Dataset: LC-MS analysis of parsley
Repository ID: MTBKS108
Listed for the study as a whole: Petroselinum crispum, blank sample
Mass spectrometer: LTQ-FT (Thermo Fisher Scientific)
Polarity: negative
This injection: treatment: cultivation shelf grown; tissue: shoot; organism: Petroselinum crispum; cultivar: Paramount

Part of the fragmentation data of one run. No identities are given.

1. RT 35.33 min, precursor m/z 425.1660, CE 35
{124.9851, 6};{158.0561, 28};{160.9930, 7};{175.0462, 51};{176.0659, 6};{177.1143, 13}
{202.1367, 5};{216.2511, 7};{241.1856, 9};{245.2603, 9};{250.1267, 62};{251.1923, 26}
{265.1624, 27};{294.2445, 9};{307.1560, 5};{308.3622, 21};{317.1154, 6};{319.3187, 12}
{320.2543, 6};{321.3694, 7};{325.2485, 13};{337.9005, 7};{346.2305, 16};{347.1880, 18}
{364.2593, 7};{365.2558, 15};{366.2779, 38};{367.1886, 19};{381.1700, 100};{381.8595, 9}
{390.6966, 19};{391.3465, 10};{396.3073, 5};{399.2767, 9};{408.2585, 67};{409.3370, 72}

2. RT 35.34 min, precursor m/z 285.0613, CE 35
{109.0352, 3};{152.9475, 100}

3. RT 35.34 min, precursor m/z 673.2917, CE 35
{293.1887, 11};{365.1463, 2};{455.2816, 9};{465.4380, 3};{483.1433, 2};{497.4235, 8}
{511.4911, 3};{553.0800, 11};{575.2278, 100};{610.1397, 2};{613.6232, 2};{629.2666, 5}
{655.2192, 4}

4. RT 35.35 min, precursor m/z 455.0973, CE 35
{131.0571, 3};{157.0615, 6};{160.9795, 13};{175.0431, 14};{180.9826, 10};{199.0260, 35}
{212.9400, 100};{221.1269, 4};{231.0693, 4};{241.2491, 10};{275.0311, 2};{279.1478, 36}
{319.3694, 2};{323.3798, 8};{336.1292, 2};{337.3417, 4};{356.8275, 7};{357.4410, 21}
{367.1741, 2};{375.2080, 7};{379.2896, 2};{393.2885, 14};{394.2445, 2};{395.2990, 49}
{409.2065, 8};{413.2308, 4};{419.3471, 6};{425.1998, 2};{437.2272, 59}

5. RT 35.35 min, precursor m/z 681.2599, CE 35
{235.2443, 3};{293.1506, 100};{335.2753, 4};{375.2640, 7};{447.2783, 15};{447.8939, 3}
{475.3292, 5};{500.9968, 3};{504.5784, 3};{505.2496, 6};{519.0998, 3};{530.9744, 2}
{545.3546, 4};{565.7142, 6};{567.4453, 3};{581.2411, 2};{584.3091, 2};{591.5830, 3}
{595.1805, 5};{601.8207, 4};{609.2031, 91};{621.2372, 5};{637.1929, 54};{658.5880, 2}
{662.3314, 2};{663.4089, 30}

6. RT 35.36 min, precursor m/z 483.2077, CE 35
{156.8997, 9};{161.0138, 23};{161.9200, 9};{173.1221, 4};{174.9681, 49};{176.0863, 12}
{177.0892, 5};{191.1597, 4};{201.8246, 7};{233.0436, 9};{307.3426, 39};{309.3701, 19}
{323.3971, 20};{351.3716, 9};{352.1470, 22};{353.3153, 11};{365.2632, 9};{366.4325, 12}
{395.2188, 7};{397.2319, 6};{405.2212, 12};{409.0810, 5};{417.2325, 5};{423.4079, 26}
{424.4140, 44};{425.3000, 14};{437.2511, 5};{438.3969, 17};{439.3042, 67};{440.8642, 16}
{448.3706, 13};{449.3733, 11};{462.9859, 7};{466.3102, 100};{467.2210, 38};{470.4805, 5}

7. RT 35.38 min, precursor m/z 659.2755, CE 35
{275.1216, 6};{321.2643, 8};{335.1700, 10};{465.4118, 10};{481.7419, 3};{482.8627, 14}
{483.4672, 70};{497.3201, 5};{523.4980, 3};{579.5478, 7};{597.4509, 3};{599.3741, 8}
{615.2412, 7};{623.5260, 7};{641.2945, 100}

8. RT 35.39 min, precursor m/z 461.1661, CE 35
{146.0303, 2};{161.1156, 3};{163.9651, 3};{179.0328, 53};{415.0871, 100}

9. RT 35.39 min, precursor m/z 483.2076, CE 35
{148.1591, 4};{157.9556, 12};{161.0238, 9};{161.9354, 6};{175.0562, 35};{200.9842, 4}
{241.2499, 4};{256.1674, 4};{303.3558, 4};{307.1980, 43};{308.2048, 58};{309.1655, 23}
{311.2421, 4};{323.1849, 10};{350.2773, 6};{364.8699, 7};{366.4539, 11};{369.4297, 4}
{395.1197, 11};{397.2205, 4};{405.2815, 11};{422.3311, 7};{423.3517, 7};{424.2589, 27}
{425.3275, 62};{438.7740, 63};{439.4375, 75};{440.5182, 6};{441.4469, 19};{442.3711, 13}
{448.1586, 9};{449.3488, 14};{465.2373, 5};{466.3494, 100};{467.3367, 77};{470.5397, 5}

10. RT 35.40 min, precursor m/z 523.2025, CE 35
{158.0199, 4};{188.9274, 4};{190.8801, 3};{205.1347, 4};{209.8536, 5};{217.0046, 6}
{229.1989, 4};{231.8908, 6};{273.0176, 5};{287.2714, 4};{293.2911, 3};{315.2358, 10}
{349.0959, 19};{357.8831, 12};{361.1896, 51};{375.1058, 7};{377.3163, 6};{389.1895, 16}
{401.0222, 3};{407.2707, 7};{425.2585, 7};{431.1046, 23};{434.1602, 7};{436.3535, 3}
{444.2736, 5};{458.9987, 32};{462.8838, 6};{477.3377, 100};{479.0199, 29};{481.4244, 5}
{486.8486, 4};{493.4020, 14};{503.0952, 5};{504.6540, 30};{505.3889, 40};{506.1415, 14}

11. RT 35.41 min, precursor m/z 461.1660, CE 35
{145.9812, 3};{179.1111, 53};{415.0788, 100}

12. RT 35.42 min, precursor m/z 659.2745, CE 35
{275.1397, 2};{321.3210, 13};{335.1871, 7};{465.2972, 10};{482.5084, 16};{483.4731, 72}
{569.1917, 2};{579.3564, 5};{599.3735, 12};{615.2052, 4};{623.4316, 7};{641.3400, 100}

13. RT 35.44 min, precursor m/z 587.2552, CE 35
{209.2053, 5};{291.1473, 10};{293.2745, 50};{306.0369, 14};{341.4027, 3};{352.3660, 3}
{361.1135, 4};{369.4537, 8};{403.3017, 12};{406.0427, 23};{412.1910, 13};{416.9948, 4}
{441.4453, 11};{449.3059, 18};{455.4111, 12};{461.2019, 4};{465.4557, 8};{467.2676, 6}
{483.4644, 23};{491.1691, 6};{495.3123, 15};{496.4459, 17};{501.1769, 38};{502.2522, 44}
{513.2260, 14};{521.5071, 11};{525.5071, 11};{527.3746, 6};{541.1854, 78};{542.4293, 10}
{543.2238, 66};{551.2669, 17};{559.4493, 9};{568.4326, 30};{569.2841, 100}

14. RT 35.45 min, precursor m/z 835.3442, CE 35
{285.1488, 7};{323.1559, 32};{361.3613, 16};{385.1763, 22};{455.2490, 60};{457.4070, 8}
{492.3558, 6};{493.5764, 38};{495.4189, 25};{507.2098, 7};{513.0818, 28};{538.3965, 7}
{540.3530, 7};{545.4468, 12};{547.0022, 11};{590.4941, 11};{625.5923, 14};{641.3843, 14}
{642.4330, 10};{667.3585, 7};{672.5518, 27};{673.6249, 20};{681.0797, 6};{694.5044, 10}
{703.5932, 100};{749.1290, 35};{752.5065, 8};{771.9384, 7};{788.5988, 15};{791.0720, 71}
{791.7202, 15};{803.2921, 33};{812.9165, 16};{815.5746, 22};{816.7767, 24};{826.5134, 14}

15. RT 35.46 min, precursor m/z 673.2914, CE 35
{232.1296, 2};{254.2168, 3};{293.2084, 5};{294.3387, 8};{339.0972, 4};{474.3623, 5}
{498.4609, 4};{507.5353, 4};{553.0450, 4};{554.1188, 11};{576.3176, 100};{588.3495, 5}
{614.5289, 4};{630.2624, 5};{655.7264, 4};{656.4083, 14}

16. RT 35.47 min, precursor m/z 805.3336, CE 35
{292.9753, 2};{306.1736, 5};{353.0017, 10};{361.3840, 5};{372.3738, 8};{373.1540, 7}
{406.9999, 14};{425.0409, 16};{473.5067, 10};{496.2223, 3};{497.4506, 14};{505.2509, 3}
{511.2971, 37};{519.3013, 3};{530.3622, 2};{565.5493, 7};{568.7778, 6};{570.4354, 8}
{606.2719, 5};{611.5445, 9};{628.5114, 19};{643.4789, 10};{671.3651, 7};{681.2070, 6}
{685.4364, 3};{704.8846, 5};{709.2310, 6};{719.0875, 14};{743.6872, 3};{756.3539, 11}
{761.3637, 100};{770.7604, 3};{784.2943, 4};{785.6190, 38};{786.5117, 30};{787.4246, 24}

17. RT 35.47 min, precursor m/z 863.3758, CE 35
{327.1737, 26};{365.2354, 21};{387.4419, 20};{425.1213, 31};{456.3364, 49};{471.8024, 26}
{481.2590, 45};{482.0539, 46};{483.3738, 36};{493.5823, 99};{500.1031, 39};{509.3628, 41}
{520.2763, 17};{524.2637, 18};{540.1275, 30};{577.4225, 36};{609.1448, 16};{632.0125, 27}
{668.2173, 46};{683.4401, 72};{687.4502, 88};{696.9689, 19};{700.2993, 29};{721.2261, 37}
{726.5177, 34};{751.0391, 66};{765.3466, 30};{772.4515, 100};{777.2929, 99};{818.7995, 25}
{819.4670, 79};{842.3107, 28};{843.3946, 25};{844.6462, 17};{845.4066, 46};{848.2521, 71}

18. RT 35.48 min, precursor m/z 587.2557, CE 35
{180.9478, 14};{207.1183, 13};{243.0475, 6};{267.2599, 18};{271.1555, 18};{293.1885, 26}
{305.0317, 12};{329.1852, 4};{360.8833, 22};{362.1894, 7};{367.1028, 18};{368.3682, 7}
{373.2429, 46};{410.3859, 8};{417.3560, 6};{422.2196, 4};{425.1914, 18};{430.1495, 11}
{435.0051, 17};{445.4579, 12};{449.0598, 17};{455.3837, 13};{456.2111, 25};{464.1134, 8}
{489.2010, 7};{495.0876, 11};{499.3035, 23};{499.9164, 22};{525.3279, 11};{527.0151, 28}
{530.3553, 5};{541.2434, 71};{543.3490, 16};{551.6866, 4};{555.1076, 6};{569.3306, 100}

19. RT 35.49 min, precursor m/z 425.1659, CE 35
{379.2201, 100}

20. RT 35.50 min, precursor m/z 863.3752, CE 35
{293.0941, 7};{317.2648, 5};{334.1180, 4};{346.8649, 5};{405.4236, 4};{428.2090, 6}
{431.4940, 10};{434.4050, 7};{437.0684, 6};{447.8170, 11};{455.3463, 12};{481.0062, 17}
{482.0955, 15};{483.3902, 20};{509.0919, 3};{571.6011, 21};{582.2988, 5};{583.9808, 15}
{606.5163, 6};{677.4429, 6};{705.4894, 7};{718.2158, 5};{726.2031, 15};{745.5629, 23}
{746.9783, 9};{767.4468, 4};{777.5389, 21};{800.8057, 12};{803.0945, 12};{818.8160, 31}
{819.4531, 100};{839.0095, 27};{840.7296, 23};{843.3932, 14};{844.3811, 9};{845.4849, 51}

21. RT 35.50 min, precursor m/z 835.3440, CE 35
{251.2762, 11};{371.2475, 8};{393.4835, 6};{441.2781, 12};{455.2969, 61};{456.1835, 23}
{493.4354, 13};{541.2669, 28};{559.2618, 13};{565.5095, 9};{567.4844, 15};{577.3481, 18}
{595.5274, 13};{598.3895, 14};{601.3370, 14};{610.3570, 13};{619.4751, 9};{625.2742, 8}
{658.4071, 21};{659.1529, 32};{673.4671, 16};{703.5261, 25};{737.5993, 17};{739.3579, 10}
{749.4393, 100};{754.6539, 49};{770.9261, 19};{773.3022, 13};{776.1653, 10};{790.2365, 15}
{791.2886, 58};{798.7098, 7};{799.5674, 17};{815.9573, 26};{816.7864, 34};{817.6046, 26}

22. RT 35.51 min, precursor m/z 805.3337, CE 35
{293.3343, 7};{325.0605, 6};{379.1689, 15};{415.1948, 9};{425.4498, 21};{433.1819, 8}
{434.3206, 13};{455.2838, 11};{461.5029, 6};{475.3198, 15};{480.9559, 13};{489.3826, 7}
{495.2850, 8};{511.3176, 11};{551.1315, 18};{573.6603, 28};{576.5206, 11};{581.2775, 7}
{611.5684, 5};{628.4835, 29};{629.4664, 66};{643.2332, 6};{673.3723, 26};{703.1740, 7}
{707.2108, 5};{717.5727, 19};{719.2347, 17};{724.8409, 17};{732.7109, 8};{745.3918, 11}
{761.2925, 100};{770.4956, 13};{783.1416, 13};{785.4296, 61};{786.4408, 18};{787.3841, 31}

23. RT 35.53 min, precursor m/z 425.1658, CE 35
{379.2074, 100}

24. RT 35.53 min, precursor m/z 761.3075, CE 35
{254.0933, 13};{262.9589, 9};{272.1548, 9};{285.1331, 6};{293.0675, 24};{294.1307, 15}
{306.0580, 26};{337.0897, 18};{345.2321, 9};{379.2241, 40};{391.3757, 53};{425.3944, 8}
{432.1574, 32};{447.0920, 12};{453.3408, 13};{455.2682, 28};{467.9112, 26};{488.2614, 16}
{495.8892, 15};{565.3666, 16};{570.0742, 14};{571.5351, 17};{599.2538, 17};{609.4377, 6}
{630.4178, 50};{659.9404, 13};{663.0602, 10};{675.5925, 8};{686.9095, 7};{699.3553, 30}
{700.4526, 42};{711.5699, 11};{715.4459, 10};{717.1981, 100};{742.5927, 10};{743.3998, 14}

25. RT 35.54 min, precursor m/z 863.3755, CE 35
{250.0499, 5};{342.6976, 8};{425.3539, 61};{426.1407, 9};{438.3094, 24};{447.0762, 11}
{451.9124, 16};{455.0952, 6};{481.2213, 16};{483.2271, 44};{484.0651, 19};{506.4810, 13}
{508.0810, 7};{525.0012, 9};{528.3545, 11};{553.1471, 10};{564.2755, 6};{569.9709, 35}
{604.3644, 16};{639.1669, 16};{648.2773, 26};{684.2791, 38};{727.2877, 15};{732.2691, 12}
{741.0921, 7};{742.0033, 8};{768.4538, 14};{778.2818, 100};{784.6618, 12};{799.8960, 10}
{801.4039, 24};{804.3740, 11};{820.1183, 48};{820.7662, 7};{832.9327, 38};{846.4438, 35}

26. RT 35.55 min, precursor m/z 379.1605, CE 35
{112.9991, 9};{114.0103, 3};{118.9530, 7};{125.0178, 4};{131.0006, 15};{132.0416, 8}
{142.9199, 9};{148.8649, 100};{149.9701, 21};{155.0641, 4};{156.0667, 2};{160.8311, 10}
{161.9019, 4};{179.0070, 16};{180.0562, 2};{191.0606, 24};{192.0941, 6};{199.0803, 3}
{207.1448, 3};{217.1889, 50};{218.1301, 11};{220.7909, 13};{221.9245, 5};{234.0701, 3}
{247.0562, 6};{248.0507, 4};{250.8402, 10};{252.1231, 5};{281.0899, 3};{293.2437, 7}
{294.1749, 6};{320.3647, 3};{361.2043, 2};{362.2124, 3}

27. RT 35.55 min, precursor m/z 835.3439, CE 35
{291.2806, 13};{352.2201, 7};{375.3996, 9};{407.4601, 24};{413.2639, 29};{455.0834, 91}
{456.2621, 77};{466.0745, 11};{483.4201, 18};{485.1401, 12};{486.3059, 9};{486.9877, 7}
{502.0158, 15};{520.1993, 9};{529.3688, 27};{542.2320, 9};{546.3358, 23};{596.4764, 15}
{605.1031, 12};{607.2833, 18};{625.4314, 10};{639.6407, 31};{642.3585, 12};{655.1846, 7}
{700.2297, 35};{704.4556, 20};{715.5565, 18};{728.2104, 26};{745.4030, 32};{749.5460, 28}
{750.4625, 68};{792.3114, 100};{803.4913, 9};{816.4829, 32};{818.6635, 17};{819.3118, 9}

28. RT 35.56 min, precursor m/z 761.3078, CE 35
{293.0474, 66};{305.0129, 13};{306.1584, 21};{329.3187, 23};{336.8549, 91};{379.1874, 100}
{425.2179, 11};{426.6981, 18};{428.2152, 8};{429.1321, 15};{441.1443, 14};{455.7421, 24}
{461.3336, 11};{463.0939, 13};{467.3237, 16};{485.3248, 24};{488.4705, 58};{534.7125, 17}
{541.4851, 38};{555.7817, 47};{570.4833, 8};{581.3387, 33};{585.6526, 34};{599.6566, 12}
{613.3786, 10};{629.4946, 33};{632.6205, 23};{640.4365, 22};{645.1547, 23};{660.4374, 54}
{699.2326, 92};{715.6993, 35};{716.3802, 23};{717.3647, 71};{725.5153, 13};{743.3736, 20}

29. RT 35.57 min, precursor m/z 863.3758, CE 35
{432.3695, 6};{457.3412, 5};{481.1359, 7};{484.2375, 14};{492.3918, 6};{498.2529, 4}
{518.2308, 9};{522.2032, 23};{538.9227, 4};{566.5249, 14};{570.2568, 8};{621.3616, 8}
{624.5130, 9};{634.8149, 17};{639.2420, 30};{643.1068, 4};{647.5734, 6};{654.1425, 14}
{662.9335, 5};{672.4726, 3};{698.4725, 16};{702.5418, 4};{720.6164, 9};{727.3658, 12}
{734.5125, 7};{750.1135, 11};{778.3531, 100};{785.4240, 6};{786.0547, 7};{792.5009, 9}
{801.2608, 6};{804.1184, 8};{819.7555, 19};{820.4769, 63};{845.3005, 11};{846.4600, 15}

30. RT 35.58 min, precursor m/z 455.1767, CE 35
{163.0467, 100};{174.9877, 6};{204.9234, 4};{232.9995, 7};{279.2904, 5};{281.2739, 4}
{293.1414, 24};{328.3183, 3};{337.1976, 2};{359.3267, 22};{377.3901, 2};{394.2504, 3}
{396.3603, 4};{411.3188, 38};{412.3545, 3};{421.2209, 2};{438.3743, 4};{439.3003, 8}

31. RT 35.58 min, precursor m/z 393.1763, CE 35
{270.1212, 4};{313.2305, 2};{318.2573, 9};{333.2028, 3};{345.2182, 5};{347.1937, 100}
{349.2050, 5}

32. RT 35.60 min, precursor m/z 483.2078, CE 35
{156.8730, 14};{158.8990, 3};{161.1078, 11};{175.0198, 19};{191.1315, 3};{241.2032, 2}
{307.2391, 45};{337.1611, 3};{351.2917, 23};{365.2756, 6};{377.3291, 2};{403.4922, 7}
{421.2783, 7};{423.3194, 45};{437.3098, 100};{439.1372, 3};{447.3921, 12};{465.3432, 49}

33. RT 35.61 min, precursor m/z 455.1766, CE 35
{163.0091, 100};{175.0975, 3};{214.1502, 3};{233.1933, 7};{249.2336, 4};{252.9697, 2}
{259.2993, 2};{280.1926, 3};{281.0586, 5};{293.0774, 15};{295.0459, 3};{299.0623, 2}
{337.3799, 3};{359.2593, 10};{396.2170, 4};{397.4057, 7};{411.2357, 95};{411.8589, 5}
{421.2159, 6};{438.4799, 3};{439.2751, 15}

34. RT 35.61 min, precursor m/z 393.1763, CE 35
{270.1805, 6};{313.2681, 3};{318.2730, 17};{333.2328, 4};{345.2057, 6};{347.1867, 100}
{349.1337, 6}

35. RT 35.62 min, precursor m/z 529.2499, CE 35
{219.1959, 40};{229.2093, 15};{235.1527, 24};{239.1804, 16};{276.3150, 15};{301.1929, 26}
{304.2238, 10};{305.0982, 13};{317.1176, 10};{323.2927, 23};{335.1244, 17};{347.8354, 10}
{365.0817, 29};{366.8223, 22};{379.2214, 7};{391.3166, 9};{396.1089, 29};{397.4240, 16}
{410.4666, 12};{411.4313, 22};{414.2745, 8};{441.3756, 32};{443.0643, 24};{444.9339, 12}
{455.5246, 22};{457.3220, 10};{463.1551, 17};{467.3738, 14};{471.4066, 5};{483.4422, 78}
{485.2857, 18};{493.2016, 46};{499.1428, 26};{511.3961, 100}

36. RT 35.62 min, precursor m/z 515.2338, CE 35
{191.1371, 32};{193.1080, 24};{200.9890, 11};{245.1447, 9};{261.0986, 19};{293.1341, 8}
{316.0281, 11};{341.3389, 14};{353.3152, 23};{363.1566, 14};{372.3214, 13};{383.1372, 20}
{394.4501, 10};{410.4557, 11};{411.0826, 8};{423.3524, 100};{429.1943, 64};{441.0656, 5}
{451.3137, 33};{453.4912, 9};{457.3515, 4};{469.1446, 77};{470.0598, 13};{471.3609, 74}
{477.3736, 47};{479.2256, 84};{485.4689, 12};{495.1899, 18};{497.3026, 28};{498.1207, 40}

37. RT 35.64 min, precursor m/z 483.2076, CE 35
{156.9704, 5};{158.8673, 4};{160.9808, 16};{174.9933, 19};{289.3503, 2};{307.0915, 65}
{351.3296, 30};{365.2791, 7};{376.2672, 2};{377.3199, 4};{403.2738, 10};{421.2934, 3}
{423.2649, 71};{437.3534, 100};{447.3699, 7};{465.2706, 43}

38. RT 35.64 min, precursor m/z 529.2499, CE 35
{175.0759, 9};{253.1127, 5};{275.9934, 5};{291.1097, 3};{323.0110, 10};{343.3349, 11}
{349.1672, 48};{367.2618, 12};{397.0635, 12};{410.4673, 5};{411.2606, 12};{415.3517, 21}
{431.4885, 8};{433.2869, 16};{439.3078, 3};{445.0983, 8};{449.4454, 17};{457.2150, 13}
{467.2635, 12};{469.3529, 14};{481.3537, 12};{483.3068, 31};{485.3852, 15};{493.4305, 26}
{499.4656, 4};{507.4693, 15};{511.3666, 100}

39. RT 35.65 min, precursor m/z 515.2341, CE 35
{233.2184, 13};{265.2638, 13};{276.9059, 23};{298.9552, 14};{323.2017, 100};{344.1190, 13}
{350.3527, 15};{351.3176, 28};{353.3239, 31};{381.4695, 10};{419.2540, 17};{426.0430, 41}
{428.4207, 34};{441.1616, 49};{443.5017, 18};{453.3864, 9};{455.3795, 40};{469.4652, 29}
{471.1599, 99};{477.4479, 32};{479.2822, 72};{485.7197, 26};{487.4246, 31};{493.3922, 10}
{495.2677, 14};{497.3193, 94}

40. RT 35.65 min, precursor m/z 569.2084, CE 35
{243.0295, 7};{292.9651, 3};{345.1478, 17};{363.4441, 9};{371.1407, 11};{373.3074, 6}
{389.1527, 3};{393.2510, 7};{407.2101, 7};{411.4236, 7};{413.2592, 13};{431.8633, 13}
{436.3392, 14};{437.4302, 13};{439.3967, 11};{446.5348, 3};{453.3826, 16};{455.3577, 2}
{467.3512, 10};{469.4094, 3};{479.2884, 12};{482.2994, 3};{483.2585, 22};{484.5231, 7}
{497.1329, 3};{500.2243, 3};{507.4159, 41};{509.3656, 15};{523.2662, 47};{525.4356, 58}
{527.4520, 3};{538.1945, 5};{539.1301, 38};{549.3918, 4};{551.4019, 100}
